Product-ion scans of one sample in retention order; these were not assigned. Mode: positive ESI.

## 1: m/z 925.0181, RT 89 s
922.0096 (100), 923.0157 (33), 922.1449 (7), 225.0618 (6), 923.1620 (6), 745.7272 (6), 791.0271 (5), 774.4929 (5), 498.5973 (5), 793.0298 (4), 175.9917 (4), 680.7640 (4), 809.9407 (4), 351.9319 (4), 746.4548 (4), 762.9246 (4), 925.0229 (4), 744.7071 (4), 782.6297 (3), 640.7893 (3), 844.9158 (3), 796.8242 (3), 840.1901 (3), 687.6379 (3), 789.6691 (3), 919.9152 (3), 921.2361 (3), 209.0766 (3)

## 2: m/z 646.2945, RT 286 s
554.2448 (100), 555.2500 (30), 556.2586 (30), 337.2607 (29), 560.2708 (25), 462.2671 (18), 320.9691 (15), 454.0282 (15), 554.3345 (15), 555.2882 (15), 376.9896 (14), 417.1662 (14), 612.2260 (14), 408.0409 (14), 264.0951 (13), 619.1808 (13), 489.0906 (13), 330.1833 (13), 517.5899 (12), 480.2743 (12), 351.0409 (11), 254.8354 (11), 465.0176 (11), 518.1554 (11), 572.2679 (11), 336.8593 (11), 331.2099 (10), 377.2637 (10)

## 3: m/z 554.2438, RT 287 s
554.2434 (100), 536.2347 (22), 413.2661 (12), 222.0181 (12), 150.1064 (11), 518.2321 (11), 274.0989 (11), 514.8573 (10), 147.9443 (10), 148.0069 (10), 326.0854 (9), 445.6508 (9), 343.1526 (8), 274.9223 (8), 538.2769 (8), 193.0967 (8), 402.8853 (8), 184.1724 (8), 357.2205 (8), 395.2530 (8), 199.1037 (8), 257.1220 (8), 502.2596 (7), 184.0672 (7), 189.1012 (7), 172.9955 (7), 226.1573 (7), 503.2529 (7)

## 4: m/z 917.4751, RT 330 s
365.1053 (100), 632.1293 (98), 395.1117 (90), 518.3328 (89), 734.4798 (85), 252.1268 (82), 209.0107 (76), 467.1643 (73), 650.0215 (73), 846.8477 (73), 119.9020 (71), 221.1516 (69), 560.2734 (69), 800.9265 (68), 253.1220 (66), 636.7106 (66), 669.3560 (65), 841.1075 (63), 824.0209 (61), 464.8856 (60), 691.3604 (60), 721.1534 (60), 735.4930 (60), 831.8627 (58), 855.1633 (58), 896.1542 (58), 817.9210 (56), 700.3428 (55)

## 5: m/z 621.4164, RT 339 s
621.4194 (100), 270.9682 (13), 157.1127 (12), 380.8860 (12), 238.0704 (12), 102.0575 (11), 133.0993 (11), 227.1238 (11), 249.1082 (11), 354.8161 (11), 590.3212 (11), 395.4742 (10), 310.1778 (10), 239.0713 (10), 251.1013 (10), 487.9391 (9), 288.9666 (9), 364.7740 (9), 510.5272 (9), 149.0949 (8), 163.0682 (8), 318.8285 (8), 408.0004 (8), 438.1915 (8), 558.0110 (8), 141.0557 (8), 315.0102 (8), 543.0072 (8)

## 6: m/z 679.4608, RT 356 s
679.4606 (100), 520.8293 (17), 567.0928 (16), 397.1586 (15), 367.1782 (15), 425.0108 (15), 401.0049 (15), 448.9266 (14), 479.5111 (14), 500.5348 (14), 203.0701 (14), 176.1686 (13), 359.2227 (13), 304.9458 (13), 438.0053 (13), 321.2332 (12), 591.0038 (12), 352.9472 (12), 223.1514 (12), 375.1630 (12), 538.9120 (12), 349.2077 (11), 327.7430 (11), 446.7265 (11), 398.1202 (11), 333.0290 (11), 395.1708 (10), 335.8755 (10)

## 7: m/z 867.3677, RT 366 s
453.1666 (100), 437.1889 (27), 454.1693 (21), 455.1757 (14), 456.1781 (12), 151.0358 (12), 453.2158 (11), 377.2289 (11), 539.2804 (11), 455.2403 (10), 438.1876 (10), 372.0770 (9), 424.3015 (9), 457.2592 (9), 769.5048 (9), 416.2125 (9), 694.0586 (9), 830.0331 (9), 198.1540 (9), 485.1551 (9), 198.0533 (9), 336.0535 (8), 561.0253 (8), 345.3509 (8), 688.3934 (8), 762.9075 (8), 454.2293 (8), 686.3504 (8)

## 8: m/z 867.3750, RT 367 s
453.1664 (100), 454.1692 (28), 455.1671 (12), 437.1957 (11), 436.1968 (6), 184.0739 (6), 327.2209 (6), 457.2317 (6), 453.0376 (5), 335.2232 (5), 637.0355 (5), 864.5580 (5), 591.6942 (5), 638.9937 (5), 854.3016 (5), 656.1111 (5), 444.1750 (4), 305.2023 (4), 453.2530 (4), 566.2402 (4), 773.3255 (4), 185.0719 (4), 288.9262 (4), 217.0847 (4), 268.9565 (4), 788.9202 (4), 538.2285 (4), 551.2374 (4)

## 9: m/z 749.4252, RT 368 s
437.1914 (100), 438.2022 (29), 531.1270 (16), 336.1191 (14), 453.1645 (14), 320.2537 (14), 710.4146 (14), 351.1862 (14), 136.0696 (13), 334.8993 (13), 69.0714 (13), 184.0754 (13), 337.1841 (13), 437.2596 (13), 550.9948 (13), 516.5367 (12), 614.7814 (12), 335.2167 (12), 385.2788 (12), 119.0826 (12), 657.1910 (12), 286.1050 (11), 512.8027 (11), 655.1339 (11), 439.1922 (11), 504.0089 (11), 238.1288 (10), 472.1909 (10)

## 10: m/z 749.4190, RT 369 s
437.1945 (100), 438.2008 (30), 437.2520 (22), 439.1982 (11), 336.1847 (10), 282.9866 (10), 190.8493 (10), 361.2860 (10), 270.9357 (9), 500.9789 (9), 114.9370 (9), 199.1851 (9), 238.1779 (9), 374.6505 (8), 261.8098 (8), 340.2866 (8), 603.0922 (8), 115.0713 (7), 418.8935 (7), 409.1338 (7), 335.2155 (7), 577.1194 (7), 591.0464 (6), 184.0727 (6), 450.8655 (6), 493.9163 (6), 520.2390 (6), 687.0016 (6)

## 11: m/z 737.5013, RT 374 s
737.4965 (100), 437.1938 (52), 184.0748 (46), 185.0746 (22), 115.0776 (16), 429.7852 (16), 439.2408 (15), 735.5612 (13), 593.0823 (13), 650.9983 (13), 369.1928 (12), 333.9866 (12), 575.1818 (12), 638.3351 (12), 124.9936 (12), 439.1283 (12), 703.2003 (12), 268.1451 (11), 384.1907 (11), 471.1630 (11), 680.0320 (11), 309.0480 (11), 577.2002 (11), 647.3163 (11), 551.4986 (11), 368.1531 (10), 721.2156 (10), 734.5717 (10)

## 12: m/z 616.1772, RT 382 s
616.1779 (100), 557.1642 (48), 614.1837 (22), 555.2455 (8), 194.9301 (8), 516.3029 (7), 558.1684 (7), 441.7452 (7), 109.0745 (7), 485.2876 (7), 357.1725 (7), 115.0438 (6), 203.0561 (6), 457.2327 (6), 556.1628 (6), 195.1078 (6), 233.0766 (6), 357.1984 (6), 529.1189 (6), 539.0555 (6), 195.0467 (6), 510.7038 (6), 543.1245 (6), 338.2954 (6), 555.1741 (6), 500.1482 (6), 527.1774 (6), 352.9885 (5)

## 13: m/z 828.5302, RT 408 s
518.3211 (100), 519.3244 (60), 164.0038 (23), 459.2461 (22), 175.1303 (20), 460.2520 (17), 105.1145 (15), 437.2104 (12), 572.2651 (12), 502.2956 (12), 518.2736 (12), 453.1223 (12), 390.2226 (12), 826.4750 (11), 330.1617 (11), 276.1301 (11), 353.0700 (11), 349.2667 (10), 519.7358 (10), 520.3405 (10), 826.9634 (10), 104.1071 (10), 313.2735 (10), 463.7625 (10), 354.2026 (10), 500.2806 (10), 562.6888 (10), 769.3823 (10)

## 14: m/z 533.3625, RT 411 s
533.3594 (100), 147.0075 (17), 131.0683 (16), 390.3084 (16), 242.1051 (15), 400.9879 (14), 176.0678 (13), 211.0266 (13), 115.0328 (13), 383.1120 (13), 387.2552 (12), 155.1058 (12), 163.0377 (11), 475.2692 (11), 377.1744 (11), 189.1147 (11), 473.2534 (11), 371.1721 (10), 179.0849 (10), 219.0629 (10), 231.0349 (10), 242.0835 (10), 402.7053 (10), 291.1568 (10), 259.2138 (9), 367.1961 (8), 373.1432 (8), 112.8410 (8)

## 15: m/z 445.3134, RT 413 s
445.3160 (100), 184.0705 (18), 443.3372 (15), 169.0415 (14), 397.1165 (11), 181.0563 (10), 145.0259 (10), 365.2031 (10), 420.1676 (10), 319.3931 (10), 411.0214 (10), 437.1768 (10), 443.2535 (9), 225.9540 (9), 186.1035 (9), 370.1888 (9), 201.1254 (9), 163.1114 (8), 284.2384 (8), 209.0475 (8), 347.2224 (8), 340.0663 (8), 371.1188 (8), 387.1576 (8), 401.1593 (8), 320.7588 (7), 162.9109 (7), 366.1496 (7)

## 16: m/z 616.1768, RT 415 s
616.1737 (100), 184.0706 (33), 557.1583 (22), 475.2093 (22), 118.0846 (18), 325.2137 (16), 352.2000 (16), 183.9297 (16), 614.1834 (16), 290.9367 (14), 333.9032 (14), 451.2005 (14), 83.0868 (14), 104.1141 (14), 199.0840 (14), 573.1957 (14), 613.3182 (14), 371.1610 (13), 327.0949 (13), 488.4312 (13), 477.7228 (12), 432.5053 (12), 557.2554 (12), 344.1291 (12), 376.8892 (11), 475.2921 (11), 502.1718 (11), 216.9792 (11)

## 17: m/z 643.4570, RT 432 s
349.2325 (100), 350.2369 (35), 319.2148 (16), 209.0993 (15), 317.2069 (14), 318.2092 (14), 178.1207 (12), 155.0242 (12), 323.1128 (12), 469.3052 (12), 343.2188 (12), 242.2940 (11), 131.0684 (11), 353.1706 (11), 317.1130 (10), 318.9954 (10), 115.0755 (10), 199.0738 (10), 255.0098 (10), 548.9572 (10), 291.2724 (10), 400.9921 (10), 400.2720 (9), 496.1583 (9), 525.2744 (9), 184.0784 (9), 352.2074 (9), 356.6796 (9)

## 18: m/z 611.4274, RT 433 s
317.2079 (100), 184.0759 (32), 318.2114 (27), 162.1660 (13), 341.0866 (12), 241.2310 (12), 319.2310 (12), 364.2810 (11), 123.0479 (10), 164.9268 (10), 191.2396 (10), 565.2665 (10), 133.9034 (10), 109.1034 (10), 197.0783 (9), 311.0891 (9), 433.2957 (9), 185.0774 (9), 419.3129 (9), 566.2074 (9), 236.1423 (8), 339.2168 (8), 563.1512 (8), 427.2961 (8), 535.7137 (8), 286.2364 (8), 339.1765 (8), 443.0532 (8)

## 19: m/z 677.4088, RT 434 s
184.0752 (100), 349.2361 (85), 677.4052 (33), 242.2788 (23), 334.2341 (21), 351.2456 (17), 383.2644 (15), 239.1577 (15), 350.2451 (13), 628.3657 (13), 98.9845 (13), 317.2125 (13), 225.1810 (12), 247.0703 (12), 674.4304 (12), 125.0071 (12), 631.4040 (12), 159.9712 (12), 250.0944 (12), 290.9098 (12), 261.0449 (12), 294.0817 (12), 366.1386 (12), 357.2095 (12), 521.3370 (12), 499.3786 (11), 341.1967 (11), 403.0093 (11)

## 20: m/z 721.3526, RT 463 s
184.0730 (100), 283.0207 (43), 721.3483 (28), 443.2562 (17), 439.3478 (15), 461.3277 (15), 550.4922 (11), 237.1084 (11), 345.2346 (11), 535.4005 (11), 341.3065 (10), 230.0572 (10), 144.0915 (10), 459.2486 (10), 658.4449 (10), 395.3361 (9), 578.4236 (9), 275.0278 (9), 313.1397 (9), 163.9987 (9), 384.0896 (9), 361.3350 (9), 441.6982 (9), 548.2078 (9), 185.0815 (8), 702.3469 (8), 397.2910 (8), 407.2461 (8)

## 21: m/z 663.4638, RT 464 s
184.0727 (100), 663.4631 (41), 185.0739 (16), 366.2944 (14), 341.2061 (13), 478.3270 (10), 483.3660 (10), 541.1053 (9), 95.0845 (9), 185.0935 (9), 166.0928 (9), 661.3660 (9), 600.3225 (9), 125.0003 (8), 276.2225 (8), 331.8360 (8), 338.1191 (8), 607.3173 (8), 237.2155 (7), 353.9930 (7), 99.0438 (7), 251.0889 (7), 341.3050 (7), 389.2101 (7), 55.0310 (7), 357.1434 (7), 430.7338 (7), 494.2785 (7)

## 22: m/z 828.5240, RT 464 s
184.0741 (100), 812.5327 (21), 417.2676 (17), 505.2323 (17), 147.1185 (15), 256.2685 (14), 483.3398 (14), 126.9257 (14), 143.0673 (14), 191.1405 (14), 313.0518 (14), 715.4302 (13), 129.0711 (13), 408.3701 (13), 459.7983 (13), 416.1557 (12), 649.5084 (12), 708.4237 (12), 771.1655 (12), 148.9906 (12), 814.4380 (12), 826.5209 (12), 313.2769 (12), 371.1994 (12), 667.4377 (12), 771.3421 (12), 774.5032 (12), 254.8925 (12)

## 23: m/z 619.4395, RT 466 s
619.4398 (100), 184.0738 (60), 319.2255 (30), 540.0014 (22), 617.1890 (20), 481.4324 (17), 321.2317 (16), 481.3560 (16), 479.3851 (15), 118.0848 (15), 603.3956 (15), 557.1703 (14), 140.9922 (14), 341.2961 (14), 416.2009 (13), 166.0648 (13), 181.1877 (13), 562.1707 (13), 185.9357 (13), 189.0824 (13), 210.0176 (12), 616.3334 (12), 186.0794 (12), 462.9799 (12), 573.8963 (12), 412.9063 (11), 541.0413 (11), 276.0247 (11)

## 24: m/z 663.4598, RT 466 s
184.0724 (100), 663.4605 (40), 366.2974 (19), 319.2281 (11), 185.0827 (11), 125.0049 (10), 180.0470 (10), 86.0943 (9), 270.1774 (9), 394.2662 (9), 136.0628 (9), 181.0513 (8), 546.3632 (8), 221.2283 (8), 365.1278 (8), 155.0170 (8), 305.0915 (8), 366.3595 (8), 381.1505 (8), 184.9828 (7), 369.2416 (7), 483.3535 (7), 279.1179 (7), 420.3925 (7), 554.9733 (7), 461.2151 (7), 503.3982 (7), 547.3990 (7)

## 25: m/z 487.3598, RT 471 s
487.3578 (100), 122.0224 (11), 185.0773 (11), 146.9763 (10), 231.2104 (10), 256.8130 (9), 343.2227 (8), 426.4334 (8), 185.1314 (8), 228.9791 (7), 471.2496 (7), 309.2020 (6), 343.0607 (6), 361.1613 (6), 392.1411 (6), 351.2569 (5), 485.2953 (5), 246.8546 (5), 482.4225 (4), 279.9784 (4), 431.2827 (4)

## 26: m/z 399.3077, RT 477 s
399.3065 (100), 343.2188 (14), 293.1685 (9), 346.2563 (9), 179.0159 (9), 125.0002 (8), 379.3156 (8), 265.2268 (8), 161.1346 (8), 144.9780 (8), 170.9829 (8), 164.9240 (8), 304.2824 (8), 195.1267 (7), 191.0003 (7), 307.0070 (7), 347.1851 (7), 114.9902 (7), 249.1647 (6), 251.1328 (6), 397.4731 (6), 133.9791 (5), 146.0835 (4)

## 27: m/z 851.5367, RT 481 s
184.0751 (100), 851.5309 (72), 186.0806 (16), 185.0761 (15), 97.0970 (14), 79.0530 (14), 310.3112 (13), 795.5131 (13), 145.0907 (13), 603.5222 (13), 213.0938 (13), 111.1289 (12), 480.3904 (12), 583.4837 (12), 317.1806 (12), 831.4547 (12), 241.1199 (12), 847.5872 (12), 431.2747 (12), 836.5674 (11), 211.1512 (11), 698.4178 (11), 291.8531 (11), 424.2035 (11), 721.9962 (11), 806.5667 (11), 795.4611 (11), 512.8705 (10)

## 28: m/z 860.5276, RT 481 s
184.0733 (100), 552.5920 (19), 303.1881 (19), 255.1244 (16), 271.0373 (16), 638.9639 (16), 131.0867 (15), 497.3462 (15), 311.2469 (15), 795.4667 (15), 673.4938 (14), 185.1991 (14), 466.7856 (14), 478.3839 (14), 208.0050 (14), 92.1282 (13), 800.9930 (13), 441.2517 (13), 564.2556 (13), 592.3232 (13), 722.0015 (13), 291.1913 (12), 609.9807 (12), 298.2724 (12), 559.3132 (12), 842.4617 (12), 858.7177 (12), 366.8998 (12)

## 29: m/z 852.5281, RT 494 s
184.0718 (100), 850.4989 (21), 108.0864 (14), 331.2573 (13), 56.0056 (13), 77.0370 (11), 341.1528 (11), 125.0004 (11), 277.1552 (11), 616.3157 (11), 120.8812 (10), 135.1184 (10), 341.3224 (10), 590.3753 (10), 793.4330 (10), 439.3623 (10), 468.6860 (10), 305.9704 (10), 145.8748 (9), 479.3672 (9), 793.4727 (9), 150.1310 (9), 286.8589 (9), 639.3712 (9), 792.4705 (9), 559.3933 (8), 97.1009 (8), 230.9145 (8)

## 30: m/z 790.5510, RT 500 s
184.0742 (100), 185.0743 (11), 603.5332 (11), 605.5546 (11), 493.3882 (11), 604.5344 (9), 769.4893 (7), 311.2856 (7), 162.0168 (7), 731.4171 (7), 166.0623 (7), 203.0955 (7), 283.2010 (7), 86.0952 (7), 125.0020 (6), 133.0996 (6), 173.0794 (6), 240.9657 (6), 321.0051 (6), 373.2709 (6), 652.4915 (6), 83.0851 (6), 405.2354 (6), 314.2809 (6), 322.1351 (6), 415.3133 (6), 365.2608 (6), 749.2112 (6)

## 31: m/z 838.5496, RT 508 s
184.0742 (100), 654.5535 (42), 655.5584 (40), 184.1024 (24), 836.6244 (24), 655.4803 (20), 835.5505 (19), 185.1477 (18), 651.5397 (18), 111.1198 (17), 653.5515 (17), 656.5569 (17), 353.2666 (17), 357.1945 (16), 163.1167 (15), 532.2366 (15), 93.0693 (14), 383.2528 (14), 489.3855 (14), 350.9331 (14), 387.2872 (14), 341.2886 (14), 337.1405 (13), 361.1917 (13), 687.4137 (13), 804.5469 (13), 836.7076 (13), 373.2169 (13)

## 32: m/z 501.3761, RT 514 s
501.3758 (100), 291.2629 (17), 350.1669 (15), 87.0469 (15), 379.2942 (14), 411.2684 (13), 325.1715 (12), 222.0693 (12), 499.3193 (11), 185.0750 (11), 176.0605 (10), 499.3749 (10), 198.0956 (10), 359.9504 (9), 374.9476 (9), 441.3191 (9), 439.0087 (8), 499.4193 (8), 209.9544 (8), 226.0442 (7), 462.8734 (7), 387.2447 (6)

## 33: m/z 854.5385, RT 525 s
184.0726 (100), 305.9807 (25), 105.9783 (16), 146.9942 (16), 794.4403 (16), 851.5160 (15), 306.0432 (15), 854.5491 (15), 793.4577 (14), 669.4755 (14), 852.5215 (13), 792.4750 (13), 378.3145 (12), 269.0966 (12), 120.8548 (12), 147.0775 (12), 306.9724 (12), 499.2450 (12), 837.5178 (11), 437.3225 (11), 765.4131 (11), 675.5247 (11), 756.5688 (11), 255.7850 (11), 285.1912 (10), 314.7776 (10), 268.0086 (10), 305.0772 (10)

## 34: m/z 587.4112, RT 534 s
587.4075 (100), 286.8252 (19), 227.1271 (18), 184.0755 (17), 81.0377 (16), 183.9919 (16), 340.2977 (16), 249.1462 (15), 229.1447 (15), 257.2466 (14), 221.1454 (13), 333.2718 (13), 585.3578 (13), 191.0280 (13), 545.3821 (12), 372.2306 (11), 490.7100 (11), 351.2460 (11), 283.1105 (11), 585.2905 (11), 501.1971 (10), 545.2939 (9), 472.3423 (9), 251.0198 (8), 583.0372 (8)

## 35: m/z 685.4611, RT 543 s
685.4629 (100), 319.2229 (14), 390.2422 (12), 184.0770 (12), 225.0765 (11), 115.0862 (10), 109.1034 (10), 317.2406 (9), 397.2594 (9), 391.2498 (9), 413.9891 (9), 140.0777 (8), 318.9885 (8), 191.8282 (8), 309.1705 (8), 169.1192 (8), 354.1652 (8), 365.1388 (8), 546.5616 (8), 313.2664 (8), 336.2977 (8), 554.6637 (8), 277.2079 (8), 278.2216 (7), 654.4064 (7), 375.2702 (7), 373.2433 (7), 303.1395 (7)

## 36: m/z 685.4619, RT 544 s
685.4645 (100), 184.0699 (12), 393.3030 (11), 317.2156 (10), 123.1183 (10), 334.2047 (9), 563.4289 (9), 259.2011 (9), 524.6595 (8), 405.2907 (8), 277.2210 (8), 391.2574 (8), 335.2184 (7), 374.2251 (7), 468.3411 (7), 392.2337 (7), 611.4340 (7), 164.9214 (7), 184.0941 (7), 319.2049 (7), 135.1136 (7), 276.2422 (7), 429.4103 (7), 429.2002 (7), 191.0003 (6), 336.2227 (6), 390.2302 (6), 349.2664 (6)

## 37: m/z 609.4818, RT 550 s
327.2275 (100), 328.2315 (22), 184.8853 (12), 117.0974 (11), 529.4058 (11), 264.9518 (11), 309.3138 (11), 368.2868 (11), 544.4351 (11), 93.0731 (10), 326.3117 (10), 293.2980 (10), 420.0129 (9), 421.2850 (9), 174.0167 (9), 342.1224 (9), 299.1620 (9), 607.3635 (9), 607.4182 (9), 182.8422 (9), 497.1996 (8), 565.4457 (8), 327.1489 (8), 530.4045 (8), 88.0884 (8), 203.0511 (8), 312.0116 (8), 149.0173 (7)

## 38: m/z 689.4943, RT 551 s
689.5014 (100), 687.4777 (26), 686.4706 (25), 184.0740 (20), 392.2549 (13), 685.4678 (12), 174.0742 (11), 385.1847 (9), 209.1162 (9), 587.9953 (9), 377.3019 (8), 599.3530 (8), 278.2180 (8), 686.5458 (8), 233.1699 (8), 333.1913 (8), 149.1313 (8), 386.8055 (8), 175.1310 (8), 383.2225 (8), 406.3196 (8), 621.4277 (8), 391.3185 (8), 649.4165 (7), 653.3433 (7), 235.1745 (7), 353.2227 (7), 289.0138 (7)

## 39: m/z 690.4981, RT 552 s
687.4930 (100), 690.4997 (83), 688.4752 (76), 184.0771 (58), 186.1224 (45), 391.2418 (41), 377.2556 (40), 351.2566 (36), 574.4810 (36), 387.2513 (35), 420.3426 (35), 523.3653 (35), 213.1979 (34), 354.2433 (34), 392.2457 (34), 295.1833 (33), 383.2210 (33), 463.2741 (33), 499.8044 (32), 339.1833 (32), 633.3875 (32), 300.2940 (31), 327.8969 (31), 420.3059 (31), 465.3044 (30), 429.2758 (29), 259.1178 (28), 335.2556 (28)

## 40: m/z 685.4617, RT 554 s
685.4624 (100), 327.2333 (24), 352.2339 (20), 641.4385 (19), 621.5081 (18), 349.2297 (17), 127.1520 (17), 175.1436 (17), 357.1982 (17), 381.2901 (16), 486.2550 (16), 313.2014 (16), 420.2863 (16), 312.2893 (16), 558.7022 (15), 135.1160 (15), 139.0703 (15), 179.0773 (15), 246.0683 (15), 316.2997 (15), 135.0005 (14), 317.2073 (14), 643.3984 (14), 325.1782 (14), 347.2969 (14), 532.0302 (14), 562.4155 (14), 585.3627 (14)

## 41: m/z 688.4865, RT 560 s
688.4808 (100), 686.4496 (81), 175.1324 (70), 186.1244 (50), 685.4520 (47), 425.3264 (44), 184.0756 (43), 439.3501 (43), 381.3254 (39), 117.0897 (37), 617.9161 (35), 446.2771 (33), 447.2897 (31), 451.2968 (31), 283.8371 (30), 674.5188 (30), 684.4305 (30), 244.1646 (29), 278.2287 (29), 672.3625 (29), 303.7979 (29), 471.3971 (29), 589.9604 (29), 336.1305 (28), 679.4426 (28), 233.1754 (27), 271.1488 (27), 588.6526 (27)

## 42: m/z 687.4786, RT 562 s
687.4745 (100), 685.4377 (45), 684.4443 (24), 683.5347 (16), 540.2170 (15), 115.0803 (15), 314.2870 (14), 379.3470 (14), 321.2535 (14), 117.0907 (14), 289.2536 (14), 196.1385 (13), 253.9408 (13), 237.0468 (12), 685.6047 (12), 248.0737 (12), 230.0870 (12), 349.2586 (12), 137.0985 (12), 221.1390 (12), 184.0696 (11), 447.3008 (11), 320.2389 (11), 329.1902 (11), 667.2568 (11), 463.2267 (11), 265.2459 (11), 335.2116 (11)

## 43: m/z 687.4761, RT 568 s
687.4793 (100), 685.4366 (20), 275.0511 (17), 333.2153 (16), 121.8491 (16), 239.1362 (16), 283.1808 (16), 189.0167 (15), 685.6948 (15), 548.3525 (14), 684.4383 (13), 135.1207 (13), 359.1997 (13), 438.3669 (13), 233.1794 (12), 370.0401 (12), 581.5311 (12), 419.3454 (12), 422.1834 (12), 335.2191 (12), 447.2682 (12), 529.9780 (12), 573.3723 (12), 311.1767 (11), 224.1352 (11), 481.2490 (11), 319.2256 (11), 392.2477 (11)

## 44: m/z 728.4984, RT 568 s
184.0731 (100), 339.2894 (33), 728.4907 (28), 390.2888 (20), 157.1004 (18), 587.5640 (17), 175.1339 (16), 685.4379 (15), 686.4388 (11), 186.1256 (11), 119.0956 (11), 602.5069 (11), 725.5257 (11), 392.2929 (10), 203.1235 (10), 302.7106 (9), 337.2765 (9), 449.2168 (9), 562.5381 (9), 86.0980 (9), 589.5382 (9), 313.2983 (9), 367.3214 (9), 340.2904 (9), 487.3285 (9), 573.5026 (8), 170.1990 (8), 262.1799 (8)

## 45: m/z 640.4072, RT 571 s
640.4077 (100), 451.3935 (20), 87.0421 (19), 89.0595 (18), 407.2625 (17), 182.8961 (17), 229.1568 (16), 612.3785 (16), 204.1399 (16), 200.9087 (16), 473.2674 (15), 261.1638 (14), 171.0923 (14), 259.1631 (14), 261.2024 (14), 381.1931 (14), 203.1268 (14), 249.1651 (14), 253.2735 (14), 244.1606 (13), 575.6022 (13), 200.1206 (13), 637.4289 (13), 399.2074 (13), 594.5997 (13), 617.8217 (13), 473.1463 (13), 178.0122 (12)

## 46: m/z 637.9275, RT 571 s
200.1206 (100), 319.1556 (91), 258.1599 (90), 287.1789 (89), 80.9465 (86), 117.0889 (85), 632.9135 (85), 353.0776 (81), 301.1598 (77), 102.0918 (76), 386.8961 (76), 140.0684 (74), 279.1543 (73), 593.6884 (73), 166.0853 (71), 254.0397 (71), 475.2804 (69), 618.5482 (67), 293.1961 (66), 323.1954 (66), 87.0451 (65), 203.1304 (65), 348.9586 (64), 450.3678 (64), 247.1953 (62), 175.1357 (61), 588.3870 (61), 229.1478 (60)

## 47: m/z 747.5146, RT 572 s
184.0733 (100), 603.5424 (15), 575.5076 (13), 605.5484 (13), 606.5466 (11), 573.4743 (11), 577.5121 (10), 146.9834 (10), 576.5006 (10), 125.0004 (9), 604.5372 (8), 86.1054 (8), 185.0770 (8), 263.2346 (8), 265.2523 (7), 609.5341 (7), 82.0915 (7), 107.0843 (7), 349.8095 (7), 151.1556 (7), 576.5508 (7), 117.0910 (6), 107.8509 (6), 475.9480 (6), 573.7104 (6), 647.5195 (6), 239.2715 (6), 578.5113 (6)

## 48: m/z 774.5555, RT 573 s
184.0735 (100), 757.5804 (12), 630.5524 (11), 478.3403 (11), 756.5480 (10), 185.0816 (9), 496.3226 (9), 617.5080 (8), 387.2905 (7), 277.2346 (7), 433.2336 (7), 268.2919 (7), 459.2744 (7), 758.5649 (7), 197.0057 (7), 259.2078 (7), 153.1244 (6), 195.0021 (6), 294.3203 (6), 618.5296 (6), 164.9216 (6), 244.8848 (6), 478.3795 (6), 731.4865 (6), 771.5150 (6), 95.0841 (6), 175.1146 (6), 392.2914 (6)

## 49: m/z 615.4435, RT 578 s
615.4439 (100), 189.0223 (15), 99.0795 (12), 372.2079 (12), 565.8248 (11), 587.8859 (11), 468.7421 (11), 87.0469 (10), 198.2242 (10), 399.2314 (10), 337.2174 (10), 246.9924 (10), 568.2673 (10), 335.2138 (9), 442.7607 (9), 522.1229 (9), 131.0686 (9), 300.3085 (9), 301.2117 (9), 313.2922 (9), 257.0778 (8), 495.3050 (8), 572.4782 (8), 277.2149 (8), 525.2389 (8), 571.1995 (8), 185.0856 (8), 473.4017 (8)

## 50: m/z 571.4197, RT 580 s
571.4194 (100), 133.0881 (14), 246.1682 (14), 284.2906 (14), 223.1216 (14), 569.4523 (13), 105.0086 (12), 569.3836 (12), 356.8453 (12), 455.3383 (12), 153.0532 (12), 152.0662 (11), 289.8395 (11), 373.3092 (11), 569.1724 (11), 569.9078 (11), 97.1029 (10), 239.1424 (10), 385.2791 (10), 190.0567 (10), 548.2457 (10), 377.2409 (10), 170.9935 (9), 341.2997 (9), 105.8986 (9), 149.0709 (9), 244.8631 (9), 289.0955 (9)

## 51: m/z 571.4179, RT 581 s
571.4145 (100), 87.0432 (13), 94.9427 (13), 122.1038 (12), 569.6850 (11), 529.4385 (11), 311.2991 (11), 415.2687 (11), 405.0074 (10), 425.2648 (10), 96.0851 (10), 373.1634 (10), 90.0527 (9), 241.8738 (9), 350.2671 (9), 391.1696 (9), 428.9869 (9), 463.2367 (9), 569.3813 (9), 129.0578 (8), 569.3149 (8), 540.6993 (8), 312.3142 (8), 336.9254 (8), 261.1158 (8), 423.2831 (8), 265.7488 (8), 490.5562 (7)

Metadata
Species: Mus musculus
Acquired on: maXis
Preparation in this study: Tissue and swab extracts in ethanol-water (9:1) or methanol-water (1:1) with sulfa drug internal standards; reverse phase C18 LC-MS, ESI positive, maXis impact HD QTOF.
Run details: extract: ethanol-water (9:1); method: extraction ethanol-water (9:1); C18 positive ESI; health: healthy; genotype: specific pathogen free; sex: female
Data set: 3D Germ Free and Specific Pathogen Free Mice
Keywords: mouse
